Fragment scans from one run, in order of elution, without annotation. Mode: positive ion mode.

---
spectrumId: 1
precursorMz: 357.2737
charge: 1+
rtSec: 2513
MZ: [114.984, 133.176, 135.180, 189.242, 190.005, 230.090, 246.106, 257.308, 269.135, 283.305, 287.193]
abundance: [54, 54, 39, 100, 40, 40, 56, 43, 39, 97, 68]

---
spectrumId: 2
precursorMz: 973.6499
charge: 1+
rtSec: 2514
MZ: [593.435, 617.287, 618.480, 619.308, 661.819, 777.785, 810.916, 815.396, 833.701, 853.872, 856.981, 880.842, 888.746, 909.681, 913.211, 913.929, 915.888, 938.716, 954.939, 955.759, 956.720, 965.416]
abundance: [13, 15, 16, 30, 33, 13, 19, 18, 42, 20, 14, 20, 72, 19, 25, 29, 26, 14, 38, 100, 28, 30]

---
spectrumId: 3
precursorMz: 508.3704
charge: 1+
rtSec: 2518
MZ: [315.117, 315.855, 462.707, 472.663, 476.546, 489.680, 490.668, 491.590]
abundance: [68, 3, 3, 11, 3, 28, 100, 10]

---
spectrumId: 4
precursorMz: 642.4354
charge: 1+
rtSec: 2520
MZ: [413.445, 501.527, 519.516, 607.663, 623.915, 624.928, 625.599]
abundance: [4, 15, 44, 3, 3, 15, 100]

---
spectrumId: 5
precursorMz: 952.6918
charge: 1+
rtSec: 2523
MZ: [227.256, 255.257, 256.052, 487.445, 935.206, 935.994]
abundance: [70, 100, 3, 3, 3, 17]

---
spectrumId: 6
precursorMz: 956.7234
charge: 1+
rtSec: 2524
MZ: [227.265, 227.925, 255.302, 256.133, 299.355, 359.370, 387.386, 938.796, 939.914]
abundance: [61, 8, 100, 7, 4, 4, 4, 4, 10]

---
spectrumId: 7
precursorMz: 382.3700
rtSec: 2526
MZ: [126.168, 207.170, 242.305, 269.243, 319.908, 325.350, 327.239, 351.867, 355.848, 365.431]
abundance: [11, 7, 12, 8, 8, 10, 15, 15, 30, 100]

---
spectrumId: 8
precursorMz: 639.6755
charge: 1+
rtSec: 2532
MZ: [467.479, 515.695, 521.759, 527.516, 534.043, 539.815, 542.699, 551.595, 555.600, 558.894, 565.719, 576.685, 579.752, 581.764, 583.443, 584.361, 585.249, 591.676, 594.731, 604.631, 621.646, 622.685]
abundance: [7, 8, 9, 11, 8, 6, 8, 9, 9, 6, 19, 23, 41, 28, 100, 12, 6, 6, 6, 9, 83, 18]

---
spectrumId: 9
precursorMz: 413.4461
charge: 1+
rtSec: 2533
MZ: [165.198, 175.229, 189.165, 191.216, 203.195, 217.213, 245.210, 253.250, 269.267, 273.341, 287.299, 297.329, 301.218, 343.369, 353.427, 354.381, 357.362, 365.449, 367.413, 369.454, 371.375, 377.224]
abundance: [12, 12, 18, 15, 17, 30, 76, 16, 31, 18, 34, 17, 54, 12, 100, 18, 100, 16, 57, 13, 39, 17]

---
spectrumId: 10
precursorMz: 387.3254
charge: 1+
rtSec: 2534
MZ: [151.089, 172.174, 173.220, 174.058, 175.159, 191.196, 219.250, 244.136, 261.249, 274.904, 331.336, 332.083, 345.362]
abundance: [4, 4, 66, 3, 6, 10, 86, 11, 13, 9, 100, 4, 4]

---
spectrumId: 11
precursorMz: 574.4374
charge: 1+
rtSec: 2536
MZ: [237.279, 292.343, 308.368, 311.298, 319.356, 337.396, 349.406, 419.404, 420.484, 461.430, 462.491, 487.438, 490.577, 512.802, 517.490, 518.667, 529.585, 530.635, 537.754, 555.665, 556.706, 557.607]
abundance: [15, 38, 16, 58, 21, 39, 25, 41, 15, 88, 28, 100, 15, 11, 18, 16, 17, 20, 18, 27, 75, 14]

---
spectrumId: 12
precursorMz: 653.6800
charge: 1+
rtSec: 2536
MZ: [102.928, 133.087, 178.083, 255.232, 256.236, 283.263, 284.270, 285.299, 326.341, 327.346, 328.350, 340.361, 473.565, 480.448, 621.510, 625.953]
abundance: [3, 4, 4, 100, 11, 10, 5, 4, 13, 15, 8, 6, 4, 3, 42, 3]

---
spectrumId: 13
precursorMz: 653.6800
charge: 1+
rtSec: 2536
MZ: [227.280, 329.309, 369.413, 390.387, 399.142, 464.862, 563.739, 577.656, 579.669, 591.875, 593.562, 595.714, 596.846, 597.549, 608.838, 617.602, 618.529, 621.788, 634.615, 635.680, 636.644, 644.543]
abundance: [8, 19, 6, 6, 7, 5, 4, 6, 9, 5, 9, 14, 9, 31, 12, 6, 4, 100, 6, 48, 14, 5]

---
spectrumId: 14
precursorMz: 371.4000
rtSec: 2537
MZ: [116.968, 195.036, 203.143, 268.949, 283.319, 285.010, 301.329, 310.997, 329.007, 343.377, 353.361, 355.069]
abundance: [13, 100, 6, 6, 4, 4, 13, 7, 9, 32, 15, 4]

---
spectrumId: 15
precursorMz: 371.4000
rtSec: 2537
MZ: [147.116, 189.205, 195.137, 203.173, 241.212, 259.178, 287.287, 295.223, 311.157, 329.107, 330.180, 353.392, 354.270, 355.186, 355.925]
abundance: [5, 7, 9, 13, 4, 10, 4, 5, 7, 39, 4, 85, 8, 100, 3]

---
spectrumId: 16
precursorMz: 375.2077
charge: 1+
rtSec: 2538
MZ: [263.083, 319.146, 375.208]
abundance: [17, 73, 100]

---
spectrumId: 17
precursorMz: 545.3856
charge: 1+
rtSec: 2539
MZ: [363.450, 434.656, 447.794, 461.517, 474.563, 486.680, 487.509, 488.677, 489.670, 490.589, 499.751, 500.562, 501.545, 502.669, 510.714, 514.697, 518.581, 527.699, 528.651, 529.545]
abundance: [4, 4, 3, 5, 4, 8, 100, 10, 28, 24, 4, 4, 23, 6, 3, 5, 5, 41, 56, 54]

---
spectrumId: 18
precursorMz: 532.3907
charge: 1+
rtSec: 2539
MZ: [375.209, 431.272, 487.334]
abundance: [61, 100, 52]

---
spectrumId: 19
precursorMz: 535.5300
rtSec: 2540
MZ: [281.082, 423.422, 461.448, 475.541, 477.551, 479.424, 489.522, 490.556, 499.571, 503.226, 517.569, 519.177, 520.622, 527.152]
abundance: [20, 5, 5, 11, 4, 61, 9, 36, 6, 32, 50, 100, 5, 4]

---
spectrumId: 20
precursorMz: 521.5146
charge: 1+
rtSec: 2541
MZ: [151.163, 465.417, 485.656, 489.749, 491.739, 503.686, 504.666]
abundance: [3, 10, 7, 4, 4, 100, 14]

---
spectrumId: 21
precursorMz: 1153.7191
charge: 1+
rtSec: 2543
MZ: [549.450, 589.737, 650.317, 736.641, 744.794, 781.717, 789.513, 819.737, 827.952, 840.902, 863.225, 919.652, 945.738, 1025.909, 1035.050, 1037.323, 1065.897, 1069.025, 1094.070, 1117.920, 1123.074, 1136.085]
abundance: [40, 55, 58, 42, 50, 55, 97, 50, 54, 39, 66, 42, 58, 40, 89, 64, 39, 76, 88, 38, 100, 99]

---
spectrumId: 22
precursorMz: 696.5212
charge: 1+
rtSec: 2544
MZ: [184.072, 210.243, 333.267, 364.325, 382.428, 555.610, 636.679, 637.654, 678.700, 679.624]
abundance: [7, 100, 9, 39, 4, 3, 9, 6, 12, 5]

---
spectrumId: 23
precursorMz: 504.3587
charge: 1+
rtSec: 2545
MZ: [108.045, 123.117, 149.059, 153.126, 165.888, 194.217, 199.169, 203.107, 227.200, 265.273, 277.858, 294.191, 336.158, 390.216, 391.223, 392.226, 399.108, 401.220, 442.369, 447.284, 448.289, 470.394]
abundance: [24, 8, 13, 7, 6, 6, 26, 29, 25, 14, 7, 6, 8, 10, 73, 100, 8, 6, 9, 24, 76, 11]

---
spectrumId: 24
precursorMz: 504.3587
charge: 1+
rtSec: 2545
MZ: [177.197, 227.244, 264.324, 282.225, 391.380, 392.384, 416.336, 444.477, 445.399, 446.532, 447.490, 448.420, 449.422, 468.566, 469.514, 470.544, 472.557, 485.549, 486.568, 487.529]
abundance: [3, 14, 5, 3, 9, 14, 3, 12, 4, 8, 38, 100, 4, 4, 6, 6, 3, 12, 60, 85]

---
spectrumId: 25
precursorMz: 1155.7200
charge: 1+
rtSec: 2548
MZ: [448.192, 487.281, 521.713, 589.844, 591.350, 606.528, 616.548, 651.618, 697.277, 789.861, 817.659, 847.395, 967.474, 994.095, 1012.843, 1036.107, 1070.807, 1095.708, 1123.957, 1137.716, 1138.740, 1141.889]
abundance: [16, 8, 33, 16, 18, 12, 11, 34, 8, 9, 23, 11, 13, 35, 13, 38, 15, 16, 11, 100, 15, 10]

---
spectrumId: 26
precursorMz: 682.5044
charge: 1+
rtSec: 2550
MZ: [195.087, 490.753, 502.696, 504.709, 520.699, 664.868]
abundance: [6, 5, 100, 17, 26, 5]

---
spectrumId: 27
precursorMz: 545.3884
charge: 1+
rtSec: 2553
MZ: [195.013, 305.309, 306.298, 307.338, 351.421, 363.397, 377.455, 407.453, 416.138, 427.465, 433.499, 461.553, 485.549, 486.827, 488.521, 489.424, 500.478, 509.656, 510.450, 526.647, 527.596, 528.478]
abundance: [4, 3, 18, 5, 3, 5, 4, 4, 5, 4, 13, 4, 5, 8, 35, 100, 11, 6, 7, 30, 96, 12]

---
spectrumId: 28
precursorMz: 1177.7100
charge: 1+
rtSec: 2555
MZ: [884.609, 885.611, 886.614, 1133.719, 1159.700, 1177.709]
abundance: [15, 44, 100, 9, 3, 7]

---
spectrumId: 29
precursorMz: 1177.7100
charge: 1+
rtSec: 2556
MZ: [884.907, 885.939, 886.884, 1160.025]
abundance: [15, 45, 100, 6]

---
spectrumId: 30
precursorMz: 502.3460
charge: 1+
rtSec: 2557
MZ: [264.269, 334.157, 390.219, 446.283, 502.345]
abundance: [48, 7, 100, 53, 9]

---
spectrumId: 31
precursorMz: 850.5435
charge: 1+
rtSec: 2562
MZ: [184.121, 392.418, 507.596, 522.426, 550.750, 566.560, 618.651, 665.794, 688.712, 692.809, 738.908, 763.768, 765.621, 775.006, 790.707, 791.915, 792.892, 814.964, 815.936, 816.825, 832.873, 833.854]
abundance: [9, 12, 7, 7, 7, 10, 7, 27, 8, 7, 8, 17, 38, 12, 14, 12, 27, 21, 7, 14, 100, 16]

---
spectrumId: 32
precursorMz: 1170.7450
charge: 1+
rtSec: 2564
MZ: [435.440, 523.660, 575.902, 702.940, 717.077, 813.147, 816.749, 850.983, 856.473, 878.694, 880.120, 903.870, 911.082, 935.192, 1028.775, 1069.230, 1073.096, 1113.984, 1121.666, 1141.202, 1153.036, 1154.089]
abundance: [28, 16, 12, 20, 14, 18, 28, 10, 17, 14, 18, 17, 46, 57, 12, 17, 17, 21, 21, 10, 100, 49]

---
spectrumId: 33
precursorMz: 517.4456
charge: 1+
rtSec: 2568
MZ: [405.458, 406.196, 461.437, 502.583]
abundance: [100, 6, 4, 13]

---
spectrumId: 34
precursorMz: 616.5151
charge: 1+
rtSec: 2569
MZ: [141.009, 142.113, 314.310, 420.408, 444.514, 475.470, 476.422, 502.659, 503.580, 504.534, 514.710, 529.643, 556.726, 557.683, 558.617, 559.654, 560.573, 571.707, 580.845, 597.954, 598.736, 599.707]
abundance: [23, 15, 11, 10, 13, 26, 69, 12, 34, 25, 13, 11, 11, 21, 100, 26, 23, 12, 19, 49, 83, 32]

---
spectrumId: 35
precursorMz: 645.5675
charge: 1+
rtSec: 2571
MZ: [533.684, 557.989, 558.695, 559.682, 587.657, 589.569, 609.749, 626.941, 627.733, 628.619]
abundance: [5, 3, 100, 5, 13, 6, 5, 4, 25, 26]

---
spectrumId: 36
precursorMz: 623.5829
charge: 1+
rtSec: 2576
MZ: [286.308, 287.044, 511.581, 547.748, 560.670, 563.705, 565.775, 567.516, 578.834, 605.686, 606.817]
abundance: [100, 8, 6, 41, 3, 5, 4, 33, 3, 19, 10]

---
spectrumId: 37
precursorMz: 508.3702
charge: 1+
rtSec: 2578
MZ: [109.101, 123.117, 140.107, 314.342, 490.469]
abundance: [5, 4, 9, 100, 10]

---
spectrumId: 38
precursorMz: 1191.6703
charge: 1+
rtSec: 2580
MZ: [170.997, 261.028, 279.039, 321.050, 380.248, 392.248, 394.264, 542.301, 900.582, 1147.689, 1191.674]
abundance: [6, 100, 34, 15, 16, 3, 4, 58, 54, 4, 6]

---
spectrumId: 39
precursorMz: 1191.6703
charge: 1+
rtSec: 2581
MZ: [542.431, 662.640, 780.766, 882.845, 900.875, 1173.967]
abundance: [23, 3, 7, 5, 100, 12]

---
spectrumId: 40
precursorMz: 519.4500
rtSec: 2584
MZ: [251.308, 405.492, 406.495, 407.463, 501.579, 503.610, 504.601]
abundance: [3, 24, 100, 48, 3, 30, 13]

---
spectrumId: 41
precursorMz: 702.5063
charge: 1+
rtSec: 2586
MZ: [184.124, 184.817, 503.550, 590.697, 643.712, 684.897, 685.776]
abundance: [100, 15, 3, 33, 3, 13, 5]

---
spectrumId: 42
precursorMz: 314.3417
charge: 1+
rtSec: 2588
MZ: [85.096, 114.136, 186.850, 227.058, 297.742, 309.961]
abundance: [25, 11, 7, 13, 100, 6]

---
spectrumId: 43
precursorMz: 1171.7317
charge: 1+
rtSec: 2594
MZ: [497.824, 541.824, 557.521, 579.987, 779.964, 824.694, 839.031, 850.873, 885.981, 944.738, 1036.075, 1054.683, 1061.066, 1085.837, 1087.825, 1098.850, 1111.738, 1116.826, 1124.338, 1129.926, 1154.369, 1155.095]
abundance: [32, 39, 38, 38, 45, 100, 45, 25, 38, 38, 28, 36, 30, 41, 67, 27, 32, 40, 42, 50, 47, 42]

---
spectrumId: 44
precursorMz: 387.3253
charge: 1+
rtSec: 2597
MZ: [121.105, 135.151, 149.163, 165.144, 187.189, 191.240, 201.235, 203.212, 205.227, 217.220, 218.012, 219.263, 243.254, 243.871, 261.316, 275.300, 331.314, 351.353]
abundance: [4, 12, 22, 3, 13, 10, 55, 4, 12, 100, 7, 18, 85, 9, 15, 12, 28, 7]

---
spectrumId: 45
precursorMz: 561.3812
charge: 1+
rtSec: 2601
MZ: [237.294, 265.244, 448.540, 449.503, 463.562, 487.569, 501.594, 503.707, 504.689, 505.513, 515.665, 516.652, 517.625, 518.753, 519.755, 525.719, 526.572, 529.624, 542.652, 543.628, 544.557, 546.570]
abundance: [5, 4, 9, 100, 4, 6, 10, 17, 10, 17, 10, 4, 7, 6, 3, 7, 4, 4, 45, 96, 13, 4]

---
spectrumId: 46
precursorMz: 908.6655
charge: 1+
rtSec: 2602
MZ: [256.008, 359.366, 387.465, 487.471, 515.549, 531.581, 559.487, 573.756, 603.625, 665.801, 681.755, 890.248, 891.812]
abundance: [50, 4, 7, 15, 12, 7, 8, 4, 3, 4, 5, 7, 100]

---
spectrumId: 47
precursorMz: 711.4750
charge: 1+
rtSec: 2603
MZ: [184.173, 475.560, 476.472, 477.496, 530.543, 563.353, 574.672, 575.727, 580.943, 587.787, 613.899, 635.829, 651.833, 652.674, 653.782, 655.676, 665.790, 667.539, 675.738, 692.843, 693.749, 694.669]
abundance: [21, 28, 32, 13, 20, 15, 31, 39, 18, 15, 32, 17, 19, 17, 34, 64, 14, 15, 16, 26, 100, 68]

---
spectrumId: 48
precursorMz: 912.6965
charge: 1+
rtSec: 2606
MZ: [227.201, 227.864, 255.293, 299.296, 359.350, 387.353, 895.869]
abundance: [64, 7, 100, 3, 4, 5, 8]

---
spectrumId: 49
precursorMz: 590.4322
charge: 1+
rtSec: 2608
MZ: [474.665, 478.534, 501.605, 503.522, 505.656, 516.657, 517.723, 527.655, 529.696, 530.524, 531.647, 532.693, 534.315, 535.222, 544.821, 545.601, 547.462, 558.766, 560.731, 571.745, 572.697, 573.578]
abundance: [6, 12, 5, 36, 5, 7, 8, 7, 4, 9, 11, 14, 22, 6, 4, 5, 7, 7, 6, 22, 100, 88]

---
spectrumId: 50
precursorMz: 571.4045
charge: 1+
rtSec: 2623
MZ: [299.345, 440.658, 441.509, 449.744, 459.551, 469.775, 508.917, 509.701, 510.876, 511.673, 512.774, 513.696, 514.606, 515.581, 525.693, 526.670, 527.598, 535.720, 536.653, 552.718, 553.649, 554.641]
abundance: [7, 8, 6, 5, 8, 6, 6, 5, 6, 8, 6, 20, 15, 28, 9, 7, 10, 7, 8, 46, 100, 20]

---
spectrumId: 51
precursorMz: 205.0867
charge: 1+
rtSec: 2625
MZ: [95.118, 105.048, 126.130, 135.180, 149.176, 150.064, 159.174, 161.190, 164.052, 188.191, 194.949]
abundance: [9, 11, 7, 24, 100, 8, 4, 11, 8, 37, 3]

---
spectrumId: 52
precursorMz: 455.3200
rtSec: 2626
MZ: [140.155, 141.140, 149.103, 156.186, 188.180, 189.225, 203.170, 217.269, 287.261, 323.342, 329.384, 367.438, 383.441, 395.457, 398.489, 424.661, 427.511, 439.536]
abundance: [100, 21, 17, 15, 46, 27, 29, 74, 63, 24, 44, 38, 20, 51, 57, 31, 20, 40]

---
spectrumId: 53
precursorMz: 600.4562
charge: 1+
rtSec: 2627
MZ: [360.289, 377.385, 415.491, 426.483, 440.656, 468.826, 487.658, 502.720, 513.481, 515.745, 539.704, 540.714, 543.571, 544.581, 554.721, 557.642, 558.639, 564.925, 565.825, 581.792, 582.750, 583.673]
abundance: [12, 16, 10, 9, 8, 8, 14, 21, 59, 8, 14, 9, 22, 29, 11, 12, 18, 8, 8, 31, 100, 25]

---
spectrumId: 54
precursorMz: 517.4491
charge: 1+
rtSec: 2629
MZ: [364.439, 406.941, 457.517, 459.701, 471.822, 481.655, 482.505, 485.720, 498.713, 500.552, 501.588, 503.422]
abundance: [65, 100, 22, 48, 20, 27, 36, 19, 55, 68, 68, 33]

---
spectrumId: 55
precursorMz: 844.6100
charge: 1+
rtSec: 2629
MZ: [95.086, 120.966, 125.000, 146.981, 184.073, 199.169, 227.200, 228.204, 255.233, 264.268, 265.010, 283.019, 284.022, 302.965, 481.229, 562.243, 562.493, 659.596]
abundance: [4, 4, 4, 4, 100, 9, 20, 4, 6, 6, 3, 57, 9, 4, 5, 3, 14, 4]

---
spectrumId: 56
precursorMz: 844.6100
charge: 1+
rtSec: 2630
MZ: [184.226, 283.041, 480.364, 481.465, 482.395, 484.520, 562.446, 584.742, 659.795, 690.732, 716.562, 724.800, 730.727, 732.756, 785.870, 808.688, 810.836, 826.812, 827.671]
abundance: [5, 7, 3, 3, 3, 4, 6, 7, 63, 3, 5, 4, 15, 7, 3, 12, 29, 100, 8]

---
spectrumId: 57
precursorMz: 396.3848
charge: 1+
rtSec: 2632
MZ: [129.158, 207.159, 269.034, 270.249, 339.420, 340.414, 341.308, 380.200]
abundance: [98, 3, 40, 6, 64, 100, 5, 14]

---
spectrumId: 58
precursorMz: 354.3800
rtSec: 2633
MZ: [103.100, 111.151, 175.158, 228.222, 242.307, 297.136, 298.312, 308.716, 312.337, 323.137, 337.373]
abundance: [100, 4, 63, 4, 4, 8, 7, 3, 3, 7, 41]

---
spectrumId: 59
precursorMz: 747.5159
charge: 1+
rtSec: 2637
MZ: [184.073, 185.077]
abundance: [100, 14]

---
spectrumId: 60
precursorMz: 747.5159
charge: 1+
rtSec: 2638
MZ: [184.218, 185.139, 311.385, 391.483, 434.923, 562.812, 568.717, 573.809, 575.818, 606.853, 634.809, 635.838, 649.806, 671.689, 687.836, 688.854, 689.723, 711.789, 729.165, 729.810, 730.771, 739.019]
abundance: [100, 14, 43, 16, 20, 42, 11, 9, 9, 32, 50, 33, 27, 19, 22, 35, 28, 16, 20, 99, 49, 10]

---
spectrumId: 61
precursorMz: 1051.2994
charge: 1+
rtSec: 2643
MZ: [448.147, 743.608, 748.663, 752.980, 791.959, 817.559, 873.774, 888.873, 908.996, 910.928, 922.031, 922.922, 929.326, 939.169, 940.088, 948.652, 949.744, 966.892, 991.043, 994.315, 1032.754, 1033.801]
abundance: [77, 45, 34, 37, 44, 34, 69, 90, 38, 31, 40, 35, 61, 100, 32, 48, 57, 55, 68, 48, 42, 74]

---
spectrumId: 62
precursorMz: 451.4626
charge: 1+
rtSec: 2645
MZ: [95.116, 99.122, 111.137, 112.076, 123.123, 140.168, 155.174, 179.110, 183.132, 185.181, 205.257, 223.194, 311.320, 349.411, 365.435, 391.377, 392.480, 393.450, 394.465, 395.412, 415.659]
abundance: [4, 94, 5, 3, 37, 100, 61, 5, 6, 5, 3, 3, 6, 5, 3, 12, 6, 5, 8, 37, 11]

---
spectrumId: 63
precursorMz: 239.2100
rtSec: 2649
MZ: [123.105, 125.156, 126.144, 127.907, 133.994, 140.186, 141.176, 155.166, 165.130, 177.100, 178.214, 189.921, 195.233, 197.192, 197.872, 223.272]
abundance: [10, 80, 42, 7, 4, 96, 28, 15, 54, 18, 100, 4, 29, 53, 4, 25]

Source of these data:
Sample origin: Homo sapiens
Mass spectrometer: LTQ Orbitrap Velos
Study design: Lipidomics of primary human airway epithelial cells infected with icMERS-CoV or mock-infected, sampled over a 0-48 h time course. The study asks how the host lipid profile changes during coronavirus infection.
Preparation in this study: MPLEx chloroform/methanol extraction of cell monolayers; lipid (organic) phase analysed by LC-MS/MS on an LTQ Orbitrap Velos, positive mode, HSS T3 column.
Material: primary human airway epithelial cells
Time: 24 h
Treatment: mock infection
Method: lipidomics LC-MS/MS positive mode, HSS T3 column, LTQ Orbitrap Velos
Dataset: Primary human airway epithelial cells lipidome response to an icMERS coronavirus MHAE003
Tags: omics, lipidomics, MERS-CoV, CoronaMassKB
